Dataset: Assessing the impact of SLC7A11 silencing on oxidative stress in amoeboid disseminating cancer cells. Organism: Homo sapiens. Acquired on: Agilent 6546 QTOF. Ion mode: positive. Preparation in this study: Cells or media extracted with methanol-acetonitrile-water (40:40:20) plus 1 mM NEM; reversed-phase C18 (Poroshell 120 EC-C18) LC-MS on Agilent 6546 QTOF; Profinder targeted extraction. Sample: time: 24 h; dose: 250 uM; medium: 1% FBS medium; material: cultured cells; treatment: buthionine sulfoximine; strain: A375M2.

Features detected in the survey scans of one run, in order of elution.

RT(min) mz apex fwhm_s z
12.68 931.756 8.7e3 10 -
12.68 1043.917 8.6e3 12 -
12.68 1459.889 8.2e3 9 -
12.68 1159.590 7.9e3 6 1
12.68 1040.131 7.8e3 12 -
12.68 1040.031 7.5e3 11 -
12.68 1160.359 7.2e3 5 -
12.68 1136.498 7.2e3 12 -
12.68 1026.829 7.1e3 10 -
12.68 1280.518 6.5e3 5 -
12.68 1304.774 6.4e3 7 -
12.68 1315.662 5.9e3 12 -
12.68 947.657 5.8e3 6 -
12.70 1136.146 2.8e4 11 -
12.70 1150.166 1.4e4 11 -
12.70 1277.405 1.1e4 9 1
12.70 1278.303 1.1e4 13 -
12.70 1037.231 9.6e3 6 2
12.70 929.401 8.9e3 8 -
12.70 1315.283 8.5e3 7 -
12.70 1022.138 8.3e3 11 -
12.70 1460.630 8.1e3 7 -
12.70 1025.034 7.9e3 13 -
12.70 1157.920 7.8e3 10 -
12.70 1158.034 7.4e3 6 -
12.70 945.383 7.0e3 12 -
12.70 1039.730 6.7e3 10 2
12.70 852.278 6.7e3 9 -
12.70 1140.481 6.6e3 7 3
12.70 1154.703 6.6e3 24 1
12.70 1280.911 6.6e3 16 -
12.70 1155.791 6.5e3 10 -
12.70 1315.405 6.4e3 6 -
12.70 868.930 6.3e3 11 -
12.70 1052.526 6.0e3 12 -
12.70 1155.151 5.9e3 14 3
12.70 1169.582 5.8e3 5 -
12.71 1293.543 2.2e4 12 -
12.71 1149.707 1.8e4 12 3
12.71 1034.938 1.7e4 14 -
